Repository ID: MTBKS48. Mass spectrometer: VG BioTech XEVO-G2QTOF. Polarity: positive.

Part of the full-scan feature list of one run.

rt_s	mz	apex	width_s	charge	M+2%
162	319.138	4.3e2	1	-	-
162	128.949	4.7e2	1	-	-
162	207.069	3.4e2	1	-	-
163	487.122	3.1e2	2	-	-
163	284.993	4.0e2	1	-	-
163	235.146	3.0e2	2	-	-
163	286.003	5.7e2	2	-	-
163	241.005	3.2e2	1	-	-
163	207.067	3.1e2	1	-	-
163	434.020	3.1e2	1	-	-
163	435.025	3.0e2	1	-	-
163	161.064	5.0e2	1	-	-
164	213.038	3.5e2	2	-	-
164	434.012	3.5e2	1	1	-
164	321.096	3.3e2	1	-	-
164	486.118	6.5e2	1	-	-
164	198.994	4.4e2	1	-	-
164	339.110	3.4e2	0	-	-
164	130.969	3.7e2	1	-	-
164	198.990	3.7e2	2	-	-
164	487.112	3.0e2	1	-	-
165	154.991	5.2e2	1	-	-
165	316.070	3.0e2	3	-	-
166	130.967	5.7e2	6	-	-
166	186.953	5.4e2	1	-	-
166	199.987	3.4e2	1	-	-
166	169.979	5.5e2	2	-	-
166	133.065	3.8e2	1	-	-
166	111.020	3.1e2	2	-	-
167	160.082	7.1e2	1	-	-
167	204.142	6.1e2	2	-	-
167	182.986	4.4e2	2	-	-
167	204.140	6.9e2	0	-	-
167	293.159	4.9e2	1	-	-
167	250.147	8.2e2	2	-	-
168	128.951	6.3e2	3	-	-
168	250.150	4.0e2	1	-	-
168	130.051	3.0e2	1	-	-
168	169.977	5.0e2	3	-	-
169	111.021	3.0e2	1	-	-
170	190.079	3.8e2	1	-	-
170	111.020	3.8e2	1	-	-
170	159.090	8.4e2	2	-	-
170	281.102	3.9e2	1	-	-
171	333.147	3.8e2	2	-	-
171	141.958	3.3e2	2	-	-
171	130.964	3.2e2	1	-	-
171	182.985	5.2e2	2	-	-
171	192.064	4.7e2	3	1	-
171	144.080	4.2e2	2	-	-
171	159.093	7.7e2	2	-	-
171	132.081	4.6e2	2	-	-
171	154.989	3.8e2	1	-	-
171	307.169	5.0e2	2	-	-
171	281.101	4.4e2	1	-	-
171	334.039	4.4e2	1	-	-
171	207.100	3.4e2	1	-	-
172	278.170	5.2e2	2	-	-
172	334.034	5.9e2	1	-	-
172	117.093	4.4e2	1	-	-
172	190.099	4.6e2	2	-	-
172	235.160	4.6e2	1	-	-
172	334.042	3.2e2	0	-	-
173	235.155	6.1e2	1	-	-
173	155.034	8.0e2	2	-	-
173	324.098	7.0e2	1	-	-
173	169.982	4.0e2	1	-	-
173	182.984	3.2e2	1	-	-
173	137.023	7.1e2	3	-	-
173	127.038	4.6e2	2	-	-
174	193.045	6.1e2	1	-	-
174	395.012	5.3e2	3	-	-
174	196.045	3.2e2	1	-	-
174	114.038	3.9e2	3	-	-
174	192.038	6.2e2	1	-	-
174	173.023	5.7e2	1	-	-
174	231.050	2.9e2	0	-	-
174	154.990	3.7e2	1	-	-
175	205.093	3.4e2	1	-	-
175	277.172	4.0e2	1	-	-
175	192.039	5.6e2	2	-	-
175	169.974	3.4e2	2	-	-
175	177.054	4.4e2	2	-	-
175	173.025	4.2e2	2	-	-
175	135.045	3.5e2	3	-	-
176	103.054	5.5e2	2	-	-
176	196.047	3.0e2	1	-	-
176	378.038	6.5e2	1	-	-
176	139.038	3.9e2	2	-	-
176	158.078	4.3e2	1	-	-
176	169.978	3.9e2	3	-	-
176	199.988	3.8e2	1	-	-
176	381.085	3.5e2	1	-	-
176	396.053	3.3e2	1	1	-
177	158.081	7.9e2	2	-	-
177	378.041	5.9e2	1	-	-
178	182.987	4.3e2	1	-	-
178	188.075	3.1e2	1	-	-
178	130.966	6.0e2	3	-	-
178	113.964	3.4e2	1	-	-
179	171.993	3.3e2	1	-	-
179	182.986	5.5e2	4	-	-
180	154.991	4.2e2	4	-	-
180	127.039	3.4e2	2	-	-
180	193.050	4.8e2	3	-	-
180	179.109	8.4e2	2	-	-
181	186.957	8.1e2	3	-	-
181	169.977	6.4e2	2	-	-
181	155.155	5.2e2	1	-	-
181	128.952	4.7e2	2	-	-
181	341.136	3.3e2	1	-	-
182	307.177	6.2e2	0	-	-
182	440.037	3.1e2	1	-	-
183	225.078	7.5e2	2	-	-
183	154.990	3.8e2	1	-	-
183	354.003	3.0e2	1	-	-
183	169.975	3.1e2	1	-	-
183	175.039	5.0e2	1	-	-
183	139.040	3.9e2	2	-	-
184	414.157	8.2e2	1	-	-
184	169.979	4.2e2	1	-	-
184	415.164	4.0e2	1	-	-
184	369.121	4.9e2	1	-	-
184	133.065	4.1e2	2	-	-
184	184.113	8.1e2	1	-	-
184	254.104	3.9e2	1	-	-
184	279.134	3.0e2	1	-	-
184	138.129	4.2e2	1	-	-
184	184.116	5.7e2	2	-	-
184	253.107	7.3e2	1	-	-
184	186.954	4.4e2	1	-	-
184	502.999	2.9e2	1	-	-
184	225.075	3.9e2	0	-	-
184	174.034	3.0e2	1	-	-
185	161.057	5.3e2	2	-	-
185	235.078	5.3e2	1	-	-
185	235.074	4.9e2	1	-	-
185	371.111	4.6e2	1	-	-
185	502.979	4.2e2	1	-	-
185	817.175	3.9e2	1	-	-
186	310.145	3.0e2	1	-	-
186	423.029	4.8e2	1	-	-
186	498.168	6.2e2	3	-	-
186	498.174	6.8e2	1	-	-
186	186.957	4.2e2	2	-	-
186	158.958	3.3e2	1	-	-
186	336.116	5.7e2	1	-	-
186	817.160	5.5e2	1	1	-
186	169.980	3.0e2	1	-	-
186	367.098	3.1e2	1	-	-
186	189.047	7.9e2	2	-	-
186	239.049	5.4e2	2	-	-
186	190.052	4.2e2	1	-	-
186	502.995	3.4e2	1	-	-
187	371.105	4.8e2	1	-	-
187	757.210	5.6e2	0	-	-
187	449.065	4.1e2	2	-	-
187	162.036	5.2e2	2	-	-
187	407.062	3.2e2	1	-	-
187	278.169	4.6e2	1	-	-
187	817.184	4.2e2	2	-	-
187	499.170	3.9e2	1	-	-
187	352.085	3.2e2	0	-	-
187	758.231	5.0e2	1	-	-
187	368.096	3.1e2	1	-	-
187	174.036	7.0e2	2	-	-
187	368.105	4.2e2	1	-	-
188	502.987	4.9e2	5	-	-
188	162.039	3.5e2	2	-	-
188	351.108	3.4e2	4	-	-
189	130.965	4.0e2	2	-	-
189	131.066	4.3e2	1	-	-
189	450.102	3.1e2	2	-	-
189	612.166	6.2e2	1	-	-
189	301.036	3.4e2	1	-	-
190	758.228	7.4e2	2	-	-
190	331.130	5.0e2	2	-	-
190	128.952	4.7e2	1	-	-
190	182.987	3.2e2	1	-	-
190	1138.282	5.0e2	1	-	-
190	154.990	4.6e2	4	-	-
190	169.975	4.4e2	4	-	-
191	465.103	4.2e2	2	-	-
191	130.068	3.8e2	1	-	-
191	1138.310	5.7e2	1	-	-
191	146.060	3.3e2	1	-	-
191	1155.297	3.2e2	1	1	-
192	147.044	3.8e2	2	-	-
192	466.134	3.0e2	2	1	-
192	295.117	3.0e2	1	-	-
192	1138.264	5.5e2	1	-	-
192	1139.314	4.5e2	2	-	-
192	111.023	2.9e2	1	-	-
192	111.020	3.6e2	1	-	-
193	128.950	5.4e2	3	-	-
193	291.182	5.4e2	2	-	-
193	169.978	5.4e2	4	-	-
193	110.019	3.0e2	3	-	-
193	130.968	5.0e2	2	-	-
193	277.164	4.5e2	2	-	-
